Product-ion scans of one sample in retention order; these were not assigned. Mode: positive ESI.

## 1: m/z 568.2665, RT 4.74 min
BEGIN PEAKS
137.058 → 286
169.097 → 94
184.072 → 534
195.104 → 91
241.156 → 106
249.182 → 150
260.059 → 132
277.179 → 1000
278.185 → 294
295.187 → 112
296.193 → 115
351.217 → 477
352.216 → 167
431.177 → 96
END PEAKS

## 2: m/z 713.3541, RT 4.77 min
BEGIN PEAKS
223.147 → 196
231.109 → 191
319.155 → 150
324.156 → 196
326.173 → 165
356.146 → 168
367.179 → 156
375.181 → 153
397.289 → 159
433.212 → 159
439.226 → 217
467.526 → 176
533.947 → 179
711.318 → 1000
END PEAKS

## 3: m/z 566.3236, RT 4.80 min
BEGIN PEAKS
104.106 → 377
132.103 → 126
165.089 → 136
184.074 → 1000
202.062 → 134
233.108 → 140
269.073 → 126
318.686 → 155
334.911 → 132
352.218 → 126
359.161 → 128
369.180 → 126
503.308 → 126
549.250 → 153
END PEAKS

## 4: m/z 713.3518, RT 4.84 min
BEGIN PEAKS
129.102 → 447
131.116 → 447
151.070 → 455
171.109 → 455
228.043 → 553
258.060 → 496
290.104 → 512
323.174 → 472
335.144 → 504
415.198 → 455
486.173 → 683
515.268 → 618
577.644 → 496
711.322 → 1000
END PEAKS

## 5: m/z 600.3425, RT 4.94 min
BEGIN PEAKS
104.107 → 227
123.076 → 193
177.162 → 203
181.115 → 190
184.071 → 1000
225.110 → 187
239.120 → 224
258.159 → 184
307.185 → 199
359.211 → 199
374.118 → 206
429.249 → 212
458.976 → 206
585.320 → 187
END PEAKS

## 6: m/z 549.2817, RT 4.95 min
BEGIN PEAKS
129.103 → 413
137.062 → 426
144.100 → 426
184.073 → 560
267.082 → 453
299.112 → 406
325.178 → 440
357.106 → 626
358.113 → 686
359.130 → 440
367.377 → 507
375.968 → 527
388.359 → 460
439.153 → 1000
END PEAKS

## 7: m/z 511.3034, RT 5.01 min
BEGIN PEAKS
129.067 → 370
145.105 → 374
159.114 → 437
171.118 → 303
173.130 → 425
183.120 → 340
211.144 → 276
239.176 → 317
255.175 → 416
257.189 → 1000
275.194 → 382
331.226 → 287
347.223 → 419
349.235 → 680
END PEAKS

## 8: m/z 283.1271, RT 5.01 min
BEGIN PEAKS
91.053 → 301
98.973 → 714
105.071 → 266
112.987 → 515
119.085 → 234
124.991 → 301
131.001 → 1000
131.087 → 263
143.001 → 327
147.029 → 387
149.013 → 263
156.036 → 240
158.996 → 595
170.998 → 370
END PEAKS

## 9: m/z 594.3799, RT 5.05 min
BEGIN PEAKS
104.105 → 524
132.101 → 1000
145.105 → 288
153.090 → 312
178.108 → 312
197.077 → 346
261.054 → 327
287.128 → 298
303.192 → 514
330.030 → 293
345.219 → 298
393.229 → 356
416.231 → 476
458.792 → 293
END PEAKS

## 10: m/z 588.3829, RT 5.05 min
BEGIN PEAKS
124.999 → 152
184.071 → 1000
185.076 → 187
227.184 → 150
278.099 → 201
337.037 → 152
342.650 → 152
352.060 → 158
353.047 → 158
404.281 → 150
422.836 → 152
451.853 → 150
494.798 → 171
503.276 → 184
END PEAKS

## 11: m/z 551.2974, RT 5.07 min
BEGIN PEAKS
104.106 → 100
123.078 → 106
131.080 → 100
169.051 → 109
184.076 → 211
205.107 → 125
263.161 → 104
301.146 → 113
322.056 → 109
337.052 → 120
395.233 → 127
417.912 → 120
548.250 → 129
549.268 → 1000
END PEAKS

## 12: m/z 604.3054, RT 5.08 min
BEGIN PEAKS
151.114 → 130
177.096 → 125
184.074 → 1000
185.076 → 158
215.142 → 140
252.116 → 130
283.120 → 143
345.239 → 205
363.000 → 127
402.271 → 181
403.281 → 141
419.280 → 143
468.835 → 127
549.260 → 129
END PEAKS

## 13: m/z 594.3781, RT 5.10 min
BEGIN PEAKS
97.065 → 145
104.106 → 516
139.148 → 154
178.106 → 147
181.078 → 191
277.210 → 269
287.203 → 217
305.210 → 1000
306.217 → 166
379.244 → 547
380.260 → 241
411.283 → 336
416.241 → 252
504.962 → 161
END PEAKS

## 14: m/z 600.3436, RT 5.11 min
BEGIN PEAKS
97.067 → 172
99.046 → 172
104.106 → 317
124.998 → 285
135.082 → 166
145.103 → 201
147.117 → 169
164.155 → 160
184.073 → 1000
225.134 → 166
281.108 → 224
283.157 → 209
309.020 → 183
469.836 → 163
END PEAKS

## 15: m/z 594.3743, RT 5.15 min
BEGIN PEAKS
104.108 → 1000
132.102 → 731
137.102 → 413
267.053 → 353
276.122 → 407
325.150 → 365
334.213 → 347
376.208 → 365
408.836 → 329
409.235 → 318
410.184 → 341
535.283 → 335
591.314 → 377
592.339 → 383
END PEAKS

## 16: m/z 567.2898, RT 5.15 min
BEGIN PEAKS
104.108 → 217
280.118 → 120
335.181 → 124
336.125 → 122
343.013 → 120
393.076 → 126
425.144 → 126
429.190 → 128
439.156 → 1000
440.164 → 374
441.171 → 763
442.174 → 219
549.280 → 162
565.256 → 206
END PEAKS

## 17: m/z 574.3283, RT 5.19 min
BEGIN PEAKS
113.948 → 81
124.998 → 135
125.138 → 81
131.025 → 80
163.109 → 86
184.074 → 1000
185.081 → 130
234.048 → 84
285.190 → 84
295.116 → 80
425.210 → 82
448.199 → 82
515.256 → 107
519.239 → 97
END PEAKS

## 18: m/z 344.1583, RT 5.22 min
BEGIN PEAKS
95.083 → 219
147.033 → 334
156.037 → 519
182.038 → 201
191.045 → 157
203.020 → 166
228.056 → 190
229.093 → 141
237.064 → 254
263.121 → 1000
279.126 → 219
289.160 → 176
292.123 → 137
293.057 → 294
END PEAKS

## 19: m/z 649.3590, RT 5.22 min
BEGIN PEAKS
135.118 → 556
147.115 → 266
159.116 → 277
163.062 → 316
163.115 → 303
215.178 → 781
216.186 → 345
233.191 → 1000
234.195 → 365
305.211 → 298
307.225 → 350
308.227 → 240
325.234 → 264
647.324 → 235
END PEAKS

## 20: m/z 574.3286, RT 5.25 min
BEGIN PEAKS
104.104 → 98
123.043 → 94
158.964 → 94
184.074 → 1000
211.142 → 95
217.085 → 87
273.183 → 94
289.129 → 100
291.041 → 89
308.128 → 103
334.096 → 95
512.310 → 92
515.264 → 90
517.259 → 90
END PEAKS

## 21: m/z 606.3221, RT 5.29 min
BEGIN PEAKS
105.069 → 251
121.100 → 317
146.981 → 307
175.115 → 317
189.133 → 327
241.145 → 525
282.177 → 304
326.155 → 254
403.276 → 891
421.301 → 294
423.255 → 1000
424.255 → 248
548.243 → 340
606.316 → 267
END PEAKS

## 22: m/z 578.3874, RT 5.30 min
BEGIN PEAKS
104.106 → 730
132.101 → 819
143.087 → 302
252.147 → 335
271.164 → 434
293.160 → 313
300.911 → 302
365.252 → 313
443.161 → 297
521.229 → 297
560.365 → 1000
561.355 → 324
562.354 → 450
576.351 → 308
END PEAKS

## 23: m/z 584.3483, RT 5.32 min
BEGIN PEAKS
104.106 → 270
125.058 → 90
147.987 → 90
184.073 → 1000
185.073 → 112
213.119 → 109
280.131 → 101
284.945 → 90
330.060 → 96
344.141 → 81
376.953 → 116
472.116 → 83
554.220 → 84
566.320 → 171
END PEAKS

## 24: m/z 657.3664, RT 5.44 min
BEGIN PEAKS
121.103 → 333
127.037 → 641
133.101 → 552
135.120 → 289
145.049 → 457
161.129 → 368
171.119 → 317
173.132 → 515
183.067 → 427
241.194 → 326
259.207 → 429
331.225 → 455
333.241 → 1000
477.280 → 308
END PEAKS

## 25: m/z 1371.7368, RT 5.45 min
BEGIN PEAKS
104.116 → 108
301.136 → 121
409.239 → 127
490.731 → 112
569.257 → 102
673.325 → 104
694.349 → 125
694.842 → 102
695.324 → 500
696.334 → 173
697.339 → 1000
698.349 → 502
699.338 → 115
1009.026 → 144
END PEAKS

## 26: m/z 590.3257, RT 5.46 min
BEGIN PEAKS
132.105 → 90
133.095 → 80
173.023 → 319
175.147 → 93
184.075 → 176
289.218 → 129
331.262 → 344
349.270 → 163
387.290 → 157
405.298 → 1000
406.302 → 295
418.294 → 146
468.256 → 365
576.349 → 82
END PEAKS

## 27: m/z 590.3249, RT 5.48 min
BEGIN PEAKS
133.099 → 71
173.024 → 83
175.148 → 77
179.140 → 68
184.074 → 1000
260.050 → 88
289.217 → 105
331.263 → 159
349.274 → 129
405.300 → 668
406.302 → 306
418.312 → 68
419.294 → 68
468.260 → 197
END PEAKS

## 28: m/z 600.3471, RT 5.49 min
BEGIN PEAKS
98.980 → 104
104.104 → 112
124.993 → 145
184.073 → 1000
185.073 → 107
199.106 → 102
316.098 → 104
371.225 → 111
372.195 → 123
385.919 → 112
474.230 → 117
520.799 → 121
568.370 → 116
598.373 → 114
END PEAKS

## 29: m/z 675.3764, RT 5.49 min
BEGIN PEAKS
121.102 → 240
137.057 → 227
145.049 → 243
148.120 → 237
161.132 → 625
163.056 → 345
163.138 → 332
175.148 → 312
201.128 → 303
241.194 → 592
259.206 → 1000
351.251 → 240
477.862 → 237
675.370 → 306
END PEAKS

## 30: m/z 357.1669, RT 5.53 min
BEGIN PEAKS
147.027 → 376
156.037 → 563
158.994 → 360
191.023 → 241
195.104 → 696
203.027 → 331
228.057 → 227
276.131 → 1000
277.131 → 284
293.055 → 701
295.058 → 259
311.065 → 498
315.160 → 263
355.185 → 367
END PEAKS

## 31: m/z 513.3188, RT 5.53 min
BEGIN PEAKS
119.084 → 175
131.085 → 163
133.100 → 268
163.142 → 261
169.113 → 188
171.115 → 206
184.074 → 1000
185.142 → 178
231.219 → 221
241.193 → 293
259.208 → 251
286.129 → 163
309.986 → 185
388.254 → 165
END PEAKS

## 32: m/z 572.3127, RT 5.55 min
BEGIN PEAKS
105.070 → 164
119.085 → 149
121.103 → 119
131.083 → 158
147.114 → 149
173.021 → 101
197.121 → 94
203.181 → 99
247.164 → 113
265.173 → 98
289.151 → 106
313.255 → 221
387.287 → 1000
388.293 → 267
END PEAKS

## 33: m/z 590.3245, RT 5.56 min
BEGIN PEAKS
104.106 → 158
135.114 → 174
145.095 → 155
173.022 → 159
184.073 → 729
185.074 → 141
205.124 → 149
313.253 → 184
331.261 → 268
387.289 → 1000
388.293 → 195
405.301 → 274
418.287 → 159
468.257 → 215
END PEAKS

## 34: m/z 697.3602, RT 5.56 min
BEGIN PEAKS
179.059 → 659
207.135 → 659
305.180 → 682
311.062 → 625
333.209 → 1000
387.222 → 671
408.108 → 921
423.074 → 819
490.550 → 728
505.203 → 614
617.186 → 648
647.335 → 750
665.168 → 637
672.244 → 591
END PEAKS

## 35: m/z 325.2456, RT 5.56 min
BEGIN PEAKS
97.063 → 191
107.084 → 221
110.101 → 209
135.117 → 206
136.930 → 1000
154.949 → 230
191.048 → 215
192.952 → 343
197.089 → 221
199.036 → 230
210.966 → 472
224.054 → 206
226.058 → 203
284.911 → 209
END PEAKS

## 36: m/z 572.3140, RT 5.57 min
BEGIN PEAKS
105.067 → 185
118.072 → 185
129.056 → 156
135.115 → 190
145.102 → 192
161.130 → 294
173.128 → 158
201.167 → 173
209.197 → 147
215.178 → 147
295.244 → 230
313.251 → 258
387.288 → 1000
388.283 → 330
END PEAKS

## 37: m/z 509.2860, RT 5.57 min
BEGIN PEAKS
104.105 → 738
121.059 → 515
121.101 → 477
123.043 → 438
132.100 → 1000
137.053 → 438
193.127 → 531
289.078 → 569
297.060 → 515
337.209 → 500
355.362 → 492
395.235 → 454
494.241 → 454
507.231 → 577
END PEAKS

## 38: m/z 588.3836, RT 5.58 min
BEGIN PEAKS
98.986 → 76
104.106 → 63
133.105 → 71
173.056 → 65
184.072 → 1000
185.078 → 92
187.150 → 64
387.291 → 146
388.298 → 102
405.308 → 135
412.974 → 65
456.991 → 62
570.361 → 97
571.354 → 85
END PEAKS

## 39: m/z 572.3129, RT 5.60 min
BEGIN PEAKS
105.067 → 228
135.114 → 151
161.131 → 219
175.028 → 145
176.125 → 161
183.117 → 213
187.145 → 213
241.072 → 159
242.043 → 201
264.147 → 145
285.265 → 186
387.289 → 1000
388.293 → 265
389.292 → 141
END PEAKS

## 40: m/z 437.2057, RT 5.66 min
BEGIN PEAKS
125.024 → 579
175.031 → 705
205.015 → 600
210.076 → 558
219.095 → 642
262.120 → 695
263.300 → 632
274.111 → 590
309.168 → 600
325.157 → 600
351.188 → 663
373.168 → 621
375.162 → 1000
435.272 → 1000
END PEAKS

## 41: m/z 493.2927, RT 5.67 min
BEGIN PEAKS
91.052 → 458
97.028 → 653
105.068 → 724
107.085 → 440
109.026 → 477
117.069 → 454
119.083 → 1000
131.085 → 657
133.101 → 682
141.068 → 560
145.049 → 460
145.100 → 601
159.115 → 501
161.131 → 742
END PEAKS

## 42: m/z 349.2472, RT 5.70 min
BEGIN PEAKS
91.052 → 583
105.069 → 741
117.070 → 762
119.085 → 766
131.085 → 903
135.115 → 469
145.100 → 910
147.115 → 655
159.118 → 565
173.131 → 728
187.144 → 407
213.160 → 583
215.181 → 1000
229.191 → 455
END PEAKS

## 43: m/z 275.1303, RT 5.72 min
BEGIN PEAKS
98.975 → 248
105.068 → 275
112.990 → 592
118.026 → 190
131.000 → 1000
143.002 → 255
147.027 → 287
149.013 → 459
156.034 → 543
158.993 → 179
166.083 → 177
170.960 → 183
170.995 → 186
203.017 → 202
END PEAKS

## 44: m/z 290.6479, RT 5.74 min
BEGIN PEAKS
104.105 → 239
112.991 → 165
124.998 → 297
140.925 → 168
162.949 → 260
180.959 → 177
181.024 → 148
184.072 → 1000
185.077 → 150
240.032 → 210
240.097 → 657
241.069 → 177
241.107 → 174
258.033 → 147
END PEAKS

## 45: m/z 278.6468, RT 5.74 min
BEGIN PEAKS
104.106 → 527
112.992 → 286
116.989 → 191
125.001 → 733
133.008 → 220
136.927 → 451
162.948 → 332
166.059 → 193
184.074 → 1000
210.962 → 191
224.069 → 236
240.098 → 475
241.113 → 210
254.993 → 198
END PEAKS

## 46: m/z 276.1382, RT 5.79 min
BEGIN PEAKS
97.026 → 107
98.975 → 196
107.085 → 119
110.012 → 99
112.988 → 131
117.021 → 97
119.087 → 143
131.001 → 1000
145.108 → 108
147.029 → 428
149.012 → 286
156.036 → 983
158.997 → 211
191.025 → 215
END PEAKS

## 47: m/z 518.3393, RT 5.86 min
BEGIN PEAKS
104.107 → 397
108.091 → 144
165.123 → 139
184.074 → 1000
185.077 → 220
231.997 → 182
249.162 → 144
265.112 → 141
313.189 → 141
330.993 → 144
333.165 → 158
381.199 → 172
427.150 → 182
463.292 → 134
END PEAKS

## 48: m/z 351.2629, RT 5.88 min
BEGIN PEAKS
105.067 → 447
107.084 → 524
119.085 → 1000
121.104 → 533
131.083 → 336
133.100 → 354
145.100 → 428
147.113 → 384
159.119 → 491
161.131 → 568
171.116 → 428
175.148 → 461
199.145 → 452
241.198 → 342
END PEAKS

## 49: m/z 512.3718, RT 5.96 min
BEGIN PEAKS
104.106 → 1000
105.104 → 98
119.082 → 92
131.087 → 95
132.099 → 340
137.057 → 112
175.147 → 93
184.076 → 182
252.132 → 98
279.079 → 102
286.132 → 101
329.319 → 90
333.267 → 115
479.143 → 92
END PEAKS

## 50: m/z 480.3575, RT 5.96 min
BEGIN PEAKS
104.106 → 1000
105.108 → 102
125.000 → 183
154.972 → 105
155.012 → 126
167.062 → 109
184.074 → 650
185.076 → 102
205.021 → 99
267.118 → 117
285.250 → 102
309.240 → 162
310.251 → 126
327.271 → 120
END PEAKS

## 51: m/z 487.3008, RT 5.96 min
BEGIN PEAKS
104.107 → 1000
113.055 → 480
127.033 → 520
171.002 → 449
196.112 → 520
221.041 → 512
231.061 → 543
235.032 → 473
237.158 → 449
398.842 → 480
423.115 → 488
425.998 → 488
471.325 → 457
482.543 → 480
END PEAKS

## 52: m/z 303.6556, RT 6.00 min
BEGIN PEAKS
104.105 → 345
112.989 → 164
117.067 → 134
125.000 → 315
136.932 → 116
162.944 → 434
166.061 → 191
181.025 → 171
184.073 → 1000
191.038 → 181
192.957 → 135
205.052 → 167
218.968 → 148
240.098 → 392
END PEAKS

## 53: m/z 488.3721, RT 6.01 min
BEGIN PEAKS
132.103 → 1000
184.078 → 492
189.132 → 453
198.962 → 460
223.125 → 460
225.079 → 484
277.157 → 484
283.085 → 453
320.888 → 484
325.242 → 453
341.947 → 492
345.803 → 500
356.007 → 460
372.955 → 500
END PEAKS

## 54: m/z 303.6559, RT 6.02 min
BEGIN PEAKS
104.107 → 427
112.993 → 392
125.001 → 366
146.037 → 279
147.032 → 279
166.058 → 291
167.049 → 287
172.960 → 268
173.096 → 389
184.075 → 1000
210.975 → 260
212.238 → 675
240.103 → 404
273.186 → 328
END PEAKS

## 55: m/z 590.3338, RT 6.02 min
BEGIN PEAKS
119.086 → 313
141.065 → 202
146.983 → 682
175.150 → 338
184.073 → 405
222.164 → 211
385.276 → 313
386.274 → 446
405.298 → 945
406.299 → 313
407.253 → 1000
408.249 → 227
531.247 → 906
532.252 → 307
END PEAKS

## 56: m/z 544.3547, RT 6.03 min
BEGIN PEAKS
91.053 → 95
104.106 → 217
125.001 → 109
146.977 → 203
176.154 → 104
184.074 → 1000
313.179 → 105
359.218 → 95
405.297 → 195
405.470 → 98
463.314 → 105
483.247 → 338
484.243 → 162
515.119 → 90
END PEAKS

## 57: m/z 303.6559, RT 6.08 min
BEGIN PEAKS
104.106 → 918
112.992 → 524
117.068 → 354
136.932 → 347
154.944 → 514
156.035 → 337
162.948 → 323
180.954 → 320
181.024 → 446
184.071 → 1000
210.966 → 667
212.246 → 479
228.978 → 656
240.104 → 459
END PEAKS

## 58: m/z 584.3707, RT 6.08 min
BEGIN PEAKS
179.141 → 88
208.075 → 88
238.047 → 94
253.083 → 93
255.178 → 88
295.146 → 103
345.200 → 105
425.259 → 159
481.258 → 204
525.282 → 1000
526.289 → 494
527.290 → 142
562.378 → 193
563.397 → 142
END PEAKS

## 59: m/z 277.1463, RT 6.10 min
BEGIN PEAKS
92.002 → 199
99.987 → 290
109.022 → 302
115.070 → 196
124.990 → 227
131.002 → 468
140.983 → 257
145.098 → 314
156.036 → 1000
157.008 → 193
157.035 → 205
158.996 → 275
177.007 → 272
191.019 → 224
END PEAKS

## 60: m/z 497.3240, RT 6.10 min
BEGIN PEAKS
97.026 → 57
101.020 → 56
104.108 → 106
105.066 → 57
121.101 → 55
122.104 → 59
123.089 → 68
175.157 → 60
184.073 → 1000
185.075 → 121
215.183 → 64
220.181 → 64
229.195 → 60
243.210 → 74
END PEAKS

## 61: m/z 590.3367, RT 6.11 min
BEGIN PEAKS
104.104 → 367
146.981 → 1000
184.072 → 349
208.001 → 236
367.076 → 169
387.289 → 553
405.293 → 349
409.272 → 425
485.258 → 193
503.276 → 247
523.204 → 218
531.247 → 600
533.265 → 580
534.259 → 189
END PEAKS

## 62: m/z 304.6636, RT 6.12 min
BEGIN PEAKS
104.107 → 292
107.086 → 226
112.990 → 256
124.999 → 379
156.039 → 319
159.117 → 403
162.947 → 333
181.026 → 286
184.073 → 970
224.118 → 237
240.100 → 1000
269.102 → 297
283.083 → 215
287.199 → 297
END PEAKS

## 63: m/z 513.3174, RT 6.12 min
BEGIN PEAKS
104.109 → 667
105.108 → 742
124.056 → 838
129.053 → 591
135.114 → 613
139.103 → 742
181.075 → 591
185.044 → 978
259.088 → 634
295.173 → 1000
309.064 → 656
359.225 → 634
370.213 → 742
397.178 → 613
END PEAKS

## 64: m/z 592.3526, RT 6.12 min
BEGIN PEAKS
104.105 → 164
146.981 → 1000
207.999 → 140
240.095 → 124
387.288 → 507
388.289 → 328
405.295 → 184
409.270 → 245
410.273 → 208
503.276 → 196
505.224 → 170
533.263 → 869
534.265 → 299
535.267 → 169
END PEAKS

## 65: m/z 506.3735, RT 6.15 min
BEGIN PEAKS
104.105 → 1000
104.993 → 180
125.004 → 160
184.071 → 477
231.194 → 186
253.095 → 180
261.147 → 183
281.134 → 215
349.161 → 160
365.182 → 160
384.872 → 163
431.288 → 166
485.147 → 169
503.308 → 221
END PEAKS

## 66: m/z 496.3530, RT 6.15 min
BEGIN PEAKS
106.071 → 179
123.078 → 182
156.037 → 188
163.154 → 188
173.080 → 204
182.059 → 182
184.072 → 1000
185.139 → 210
189.034 → 182
205.069 → 191
211.118 → 216
249.179 → 191
357.165 → 204
397.285 → 188
END PEAKS

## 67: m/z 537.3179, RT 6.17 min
BEGIN PEAKS
137.094 → 588
192.053 → 663
193.082 → 636
261.070 → 542
278.043 → 654
289.186 → 542
291.166 → 617
310.076 → 542
375.250 → 1000
379.945 → 822
426.236 → 607
461.323 → 766
493.290 → 533
535.312 → 757
END PEAKS

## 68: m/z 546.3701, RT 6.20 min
BEGIN PEAKS
109.065 → 72
109.101 → 101
184.073 → 1000
205.049 → 77
205.094 → 80
209.078 → 74
221.014 → 76
287.199 → 118
363.150 → 74
366.210 → 66
405.317 → 66
422.876 → 69
433.153 → 88
509.271 → 72
END PEAKS

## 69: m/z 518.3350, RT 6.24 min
BEGIN PEAKS
104.106 → 394
105.110 → 55
119.090 → 42
146.981 → 113
261.028 → 42
313.276 → 173
342.835 → 44
359.139 → 40
415.221 → 44
459.248 → 1000
460.250 → 289
461.254 → 54
495.153 → 42
518.332 → 72
END PEAKS

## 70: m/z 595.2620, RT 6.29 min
BEGIN PEAKS
146.986 → 704
170.997 → 556
224.967 → 432
246.960 → 562
264.961 → 645
282.975 → 894
300.989 → 1000
301.996 → 527
313.209 → 450
357.015 → 550
375.025 → 574
467.189 → 456
535.232 → 911
577.217 → 420
END PEAKS

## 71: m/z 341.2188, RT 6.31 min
BEGIN PEAKS
107.106 → 768
117.096 → 763
119.108 → 739
122.119 → 584
134.121 → 556
143.109 → 483
146.126 → 1000
159.152 → 517
171.155 → 502
174.158 → 826
175.173 → 561
183.151 → 454
184.149 → 671
259.219 → 584
END PEAKS

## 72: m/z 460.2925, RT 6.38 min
BEGIN PEAKS
120.965 → 150
145.997 → 94
176.991 → 601
179.001 → 47
195.005 → 72
266.284 → 81
319.180 → 43
337.267 → 122
338.264 → 54
399.231 → 88
417.237 → 1000
418.242 → 266
419.246 → 75
434.198 → 53
END PEAKS

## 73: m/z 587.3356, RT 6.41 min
BEGIN PEAKS
124.077 → 594
132.103 → 843
135.093 → 573
184.068 → 1000
205.169 → 604
213.101 → 614
247.952 → 895
269.119 → 666
287.021 → 625
357.008 → 594
417.147 → 573
426.263 → 822
522.231 → 594
526.296 → 791
END PEAKS

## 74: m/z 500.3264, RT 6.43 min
BEGIN PEAKS
106.065 → 1000
107.066 → 141
124.076 → 992
125.000 → 396
181.026 → 572
186.033 → 171
204.042 → 959
231.056 → 87
245.091 → 85
260.067 → 270
346.319 → 92
377.862 → 82
422.658 → 74
482.290 → 74
END PEAKS

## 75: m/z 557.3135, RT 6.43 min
BEGIN PEAKS
95.084 → 290
97.099 → 232
123.118 → 198
124.072 → 205
125.134 → 229
137.136 → 198
191.002 → 208
193.087 → 205
239.238 → 1000
240.243 → 201
257.247 → 341
275.253 → 232
313.278 → 778
541.342 → 205
END PEAKS

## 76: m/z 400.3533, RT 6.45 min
BEGIN PEAKS
95.087 → 257
109.101 → 377
115.051 → 194
117.075 → 174
124.112 → 203
144.101 → 1000
154.047 → 203
176.089 → 177
223.138 → 209
239.233 → 211
257.245 → 277
273.111 → 189
341.263 → 446
342.278 → 246
END PEAKS

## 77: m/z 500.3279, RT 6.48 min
BEGIN PEAKS
106.064 → 1000
107.061 → 123
124.076 → 803
124.998 → 357
125.080 → 184
181.028 → 429
186.030 → 317
204.041 → 379
235.093 → 107
244.088 → 114
260.069 → 298
261.072 → 118
275.153 → 103
369.195 → 109
END PEAKS

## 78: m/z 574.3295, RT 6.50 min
BEGIN PEAKS
106.050 → 236
131.088 → 425
133.122 → 154
135.118 → 183
161.133 → 220
173.022 → 272
175.148 → 209
177.165 → 336
184.072 → 258
229.195 → 252
315.267 → 258
389.230 → 163
389.304 → 1000
390.313 → 327
END PEAKS

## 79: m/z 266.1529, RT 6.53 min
BEGIN PEAKS
94.017 → 170
109.021 → 194
111.978 → 216
118.028 → 219
119.019 → 182
120.998 → 188
130.999 → 750
147.034 → 441
149.011 → 401
156.034 → 1000
156.980 → 176
173.020 → 188
191.025 → 253
215.023 → 204
END PEAKS

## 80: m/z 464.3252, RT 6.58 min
BEGIN PEAKS
95.085 → 137
96.078 → 124
100.072 → 121
205.116 → 167
230.087 → 179
245.088 → 117
292.301 → 1000
293.298 → 167
310.308 → 527
311.312 → 222
390.281 → 469
391.275 → 176
419.285 → 121
446.290 → 188
END PEAKS

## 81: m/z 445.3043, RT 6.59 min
BEGIN PEAKS
109.100 → 641
135.116 → 660
165.049 → 486
167.003 → 544
267.037 → 602
283.164 → 495
298.087 → 612
307.102 → 554
310.151 → 583
318.879 → 573
359.173 → 641
376.119 → 515
385.283 → 495
443.244 → 1000
END PEAKS

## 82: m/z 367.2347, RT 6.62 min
BEGIN PEAKS
105.067 → 845
108.075 → 552
110.114 → 655
117.072 → 983
121.083 → 646
128.067 → 552
137.097 → 1000
141.068 → 561
145.098 → 655
146.101 → 664
167.157 → 612
181.110 → 604
347.253 → 785
351.106 → 578
END PEAKS

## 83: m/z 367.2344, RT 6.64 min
BEGIN PEAKS
93.070 → 602
123.080 → 583
129.068 → 611
161.132 → 1000
169.046 → 602
174.130 → 889
181.065 → 565
181.100 → 583
185.009 → 593
185.093 → 621
235.115 → 593
243.958 → 583
264.112 → 694
341.245 → 611
END PEAKS

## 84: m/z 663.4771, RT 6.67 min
BEGIN PEAKS
156.082 → 94
184.076 → 102
197.081 → 94
204.148 → 110
233.102 → 112
313.183 → 115
325.213 → 177
326.216 → 115
341.211 → 279
342.209 → 167
343.222 → 1000
344.225 → 299
395.215 → 196
396.219 → 99
END PEAKS

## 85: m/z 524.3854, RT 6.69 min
BEGIN PEAKS
124.996 → 94
155.067 → 77
184.073 → 1000
184.108 → 117
185.081 → 134
186.080 → 89
193.128 → 91
249.161 → 84
309.261 → 80
341.296 → 83
343.160 → 77
428.100 → 90
428.376 → 119
434.295 → 77
END PEAKS

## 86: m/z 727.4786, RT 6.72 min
BEGIN PEAKS
238.981 → 843
363.186 → 729
365.146 → 857
371.156 → 1000
373.225 → 700
379.214 → 857
425.333 → 800
453.116 → 886
484.271 → 714
525.871 → 786
528.142 → 757
550.811 → 800
695.334 → 786
703.260 → 771
END PEAKS

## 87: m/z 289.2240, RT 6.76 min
BEGIN PEAKS
93.068 → 252
95.084 → 337
105.069 → 1000
117.069 → 262
118.072 → 320
119.083 → 935
131.085 → 676
133.101 → 511
134.108 → 330
141.070 → 281
145.101 → 450
155.083 → 301
159.115 → 385
173.088 → 314
END PEAKS

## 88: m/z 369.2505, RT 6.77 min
BEGIN PEAKS
95.104 → 504
117.070 → 555
120.085 → 546
134.094 → 496
140.046 → 555
149.115 → 513
157.093 → 588
159.037 → 513
175.137 → 1000
195.110 → 504
214.186 → 504
242.287 → 513
324.326 → 655
355.962 → 571
END PEAKS

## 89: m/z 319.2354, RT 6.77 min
BEGIN PEAKS
105.069 → 1000
107.049 → 639
108.052 → 203
115.053 → 197
117.070 → 600
119.086 → 639
123.077 → 331
131.085 → 334
133.099 → 758
143.086 → 269
145.104 → 522
159.123 → 230
161.096 → 666
164.121 → 200
END PEAKS

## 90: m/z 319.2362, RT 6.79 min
BEGIN PEAKS
91.053 → 253
105.031 → 253
105.070 → 394
107.047 → 721
108.055 → 300
117.068 → 562
119.085 → 1000
121.067 → 260
128.059 → 316
132.059 → 244
133.098 → 485
143.083 → 389
157.097 → 239
171.082 → 229
END PEAKS

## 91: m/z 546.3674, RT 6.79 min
BEGIN PEAKS
104.106 → 400
105.112 → 41
146.980 → 161
184.071 → 59
264.066 → 33
341.303 → 143
365.255 → 33
443.242 → 45
458.720 → 33
461.267 → 72
487.279 → 1000
488.282 → 285
489.283 → 95
524.358 → 42
END PEAKS

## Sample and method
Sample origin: Acropora yongei
Instrument: maXis
Preparation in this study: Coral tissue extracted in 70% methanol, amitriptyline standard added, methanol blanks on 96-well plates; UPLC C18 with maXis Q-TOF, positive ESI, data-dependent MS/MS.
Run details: method: C18 UPLC, positive ESI, maXis Q-TOF; material: coral tissue extract; extract: 70% methanol
Study: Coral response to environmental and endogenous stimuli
